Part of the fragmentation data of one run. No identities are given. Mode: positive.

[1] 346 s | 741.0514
184.0724:431 542.4887:157
573.4779:31 595.4627:72
666.4811:320 666.5281:20
682.4504:95 703.5751:618
719.4556:223 725.5544:1000
726.5512:56 741.0502:238

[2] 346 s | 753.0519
184.0734:398 524.3124:47
542.4882:198 597.4695:30
619.4683:206 666.4808:292
667.4739:27 703.5707:793
704.5712:28 704.5947:21
723.0464:30 725.5532:1000
726.5634:76 743.4530:136
743.4924:24 753.0448:279

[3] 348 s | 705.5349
125.0004:44 184.0733:1000
185.0762:465 186.0779:217
687.5692:71 703.3242:25

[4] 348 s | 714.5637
184.0736:485 502.4904:25
520.5016:31 542.4887:247
573.4871:228 666.4807:494
703.5712:1000

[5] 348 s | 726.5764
146.9813:21 542.4892:113
543.4913:574 666.4800:124
667.4831:1000

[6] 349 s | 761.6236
184.0734:254 703.5710:1000
761.6160:186

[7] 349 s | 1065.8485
184.0721:158 542.4865:53
666.4841:99 703.5697:1000
725.5522:717 1065.8341:521

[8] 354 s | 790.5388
184.0732:65 369.3499:130
404.3893:49 585.4783:6
605.5262:18 607.4702:111
648.5026:12 649.5056:29
649.5371:9 703.5734:7
703.5859:5 707.5268:11
731.4620:94 732.5627:6
756.5496:13 776.5579:5
776.5851:5 778.5212:6
780.5432:6 781.5443:9
782.5684:18 783.5803:19
790.5427:1000

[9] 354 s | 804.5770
146.9818:77 184.0735:29
465.2355:31 599.5025:172
621.4830:817 745.4750:1000
746.5566:59 801.9813:32

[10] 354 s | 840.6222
184.0737:119 782.5665:1000
840.6177:200

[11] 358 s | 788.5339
184.0730:166 502.3268:27
599.5018:63 603.5326:1000
605.5112:51 647.5013:98
729.4982:56 729.5862:30
730.5907:318

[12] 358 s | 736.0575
184.0712:16 186.0748:5
264.2705:7 280.2617:7
308.2935:11 346.0152:10
463.2804:11 475.8041:9
476.2968:6 502.4982:27
503.5075:13 520.4958:25
521.5107:12 522.5207:21
528.5187:36 529.5198:13
546.5213:28 547.5314:8
552.5287:70 644.5189:5
652.4278:8 676.5219:100
682.4510:8 683.4383:8
706.0093:13 706.5165:78
708.4396:9 709.4532:20
733.6884:14 733.7201:5
736.0508:1000

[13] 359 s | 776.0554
104.1062:8 184.0719:37
219.1706:12 308.2902:7
476.2968:9 476.3165:17
479.3171:22 501.3177:9
502.3180:33 528.3376:19
528.5226:23 547.5394:10
569.5098:10 599.4909:10
600.4987:30 601.5096:27
623.4996:20 635.4249:10
635.9302:5 635.9479:10
709.4637:11 717.5626:22
748.5634:78 749.0618:70
749.5632:39 752.5767:28
753.5896:73 755.2224:137
755.9006:17 757.4846:17
776.0492:1000

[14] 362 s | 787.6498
184.0728:502 185.0772:61
550.3206:34 668.5030:36
727.5702:147 728.4762:38
729.5866:1000 758.0034:21
770.5731:29

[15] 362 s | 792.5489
184.0733:80 185.0752:12
587.4871:9 587.5071:9
603.5325:380 609.4807:59
651.5270:17 695.4664:9
705.5828:23 733.4738:73
733.5474:42 734.5594:283
754.5461:19 755.5325:22
756.5486:12 775.5473:24
775.5761:8 778.5388:11
792.5528:1000

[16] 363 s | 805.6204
146.9804:21 184.0729:400
550.3326:18 599.5067:14
600.5060:47 621.4848:65
622.4882:209 645.4753:15
732.5531:57 745.4750:59
746.4784:277 769.4858:34
782.5688:174 802.9476:16
805.6158:1000

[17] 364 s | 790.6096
184.0732:213 605.5413:29
649.5161:37 732.5496:1000

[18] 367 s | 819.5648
184.0734:205 185.0768:33
462.2281:21 630.5508:14
672.4666:9 718.6086:13
720.5286:15 720.5629:29
732.5535:139 732.5803:8
759.5679:12 760.5865:32
761.5355:9 761.5736:115
761.6045:33 782.5374:12
783.5497:9 783.5772:35
784.5483:21 804.5452:46
805.5446:17 806.5916:12
808.5699:9 819.5670:1000

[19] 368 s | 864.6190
184.0731:108 628.5403:33
806.5636:1000 864.6066:204

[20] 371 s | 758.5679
86.0975:16 124.9995:37
166.0621:7 184.0714:293
184.8570:27 184.9640:15
185.0624:27 185.1665:19
478.3262:7 496.3368:26
502.3260:10 575.4990:9
756.1452:62 758.5609:1000

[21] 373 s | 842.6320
184.0723:165 185.0742:25
758.5671:139 759.5704:1000
784.5674:72

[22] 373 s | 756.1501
125.0020:54 184.0721:1000
185.0711:46

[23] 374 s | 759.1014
86.0981:36 125.0000:77
184.0724:1000 756.1454:24

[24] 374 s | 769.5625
184.0727:254 502.3269:31
575.5050:35 580.5372:104
597.4824:130 721.4745:157
758.5662:1000 759.5681:93
760.5800:29 761.5807:23

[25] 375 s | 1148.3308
184.0718:51 597.4785:32
721.4712:81 758.5647:648
759.5700:48 780.5468:1000
781.5607:32 1148.3308:375

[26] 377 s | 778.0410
184.0727:34 362.1778:5
443.2513:8 476.2927:5
478.3307:114 479.3347:36
502.3281:118 503.3332:50
521.8042:11 575.5007:34
576.5020:31 579.5375:27
605.2001:8 637.5206:7
637.9194:8 649.4172:9
649.9154:50 650.4263:9
664.2742:8 737.4523:5
738.4338:15 758.5584:11
758.5876:9 759.5718:7
772.5090:11 775.5382:24
778.0398:1000

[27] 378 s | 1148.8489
184.0716:170 746.5692:72
758.5013:23 758.5681:928
759.5469:40 759.5689:376
780.5479:610 781.5583:481
784.5606:59 784.5831:53
784.6133:47 786.6042:24
808.5800:385 1148.8340:1000

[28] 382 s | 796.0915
184.0733:897 502.3191:41
602.5192:26 623.5001:140
624.4986:121 747.4891:152
748.4969:108 782.5684:35
784.5790:1000 785.5850:992
790.5504:26 790.5723:34

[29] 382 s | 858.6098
184.0729:1000 185.0733:49
577.4909:80 758.5670:842
759.5657:569 759.5953:187
784.5638:67 785.5865:614
799.5194:262 806.6013:41
814.4839:82 814.5424:54
841.4660:41 855.8525:56
855.8732:42

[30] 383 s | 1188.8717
184.0718:98 747.4931:21
749.4879:22 784.5821:1000
785.5836:591 786.5891:147
806.5620:192 807.5671:266
808.5781:584 809.5825:256
810.5853:22 1188.8545:454

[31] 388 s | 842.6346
184.0729:123 784.5812:1000
842.6320:201

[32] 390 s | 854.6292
184.0732:121 767.5778:43
796.5817:1000 854.6335:246

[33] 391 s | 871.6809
184.0723:139 772.5827:479
784.5809:1000 789.5463:27
813.6010:101 871.6749:98

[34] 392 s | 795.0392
125.0001:43 146.9815:33
184.0727:1000 185.0765:204
186.0780:76 589.5183:91
611.4964:331 653.5460:68
735.4940:349 736.5757:375
756.5510:114 757.5564:51

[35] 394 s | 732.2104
124.9996:31 184.0730:1000
185.0774:85 714.5823:28

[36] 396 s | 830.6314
184.0724:251 602.5178:20
647.4942:110 743.5807:39
771.4843:111 772.5794:1000

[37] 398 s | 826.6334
184.0727:217 727.5302:31
766.5833:128 768.5862:1000
808.6650:33 826.6420:472

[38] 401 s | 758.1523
184.0732:1000 185.0768:27
739.6208:21

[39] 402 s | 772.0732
86.0975:23 124.9968:27
184.0730:1000 185.0772:115
577.5192:31 599.4979:66
600.5066:46 723.4886:113
724.4945:83 760.5821:521
761.5850:502 772.0680:134

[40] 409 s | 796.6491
184.0730:1000 185.0761:107
186.0783:37 607.5641:576
655.5499:45 779.5759:40
786.5922:318 787.6005:770
788.6039:739 789.6017:298

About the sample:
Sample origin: Homo sapiens
Treatment: peak exercise
Material: plasma
Method: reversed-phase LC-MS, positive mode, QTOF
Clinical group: scleroderma with PAH
Project: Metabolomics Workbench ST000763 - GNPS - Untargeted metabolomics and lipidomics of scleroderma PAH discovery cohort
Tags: Metabolomics Workbench, ST000763, MS analysis
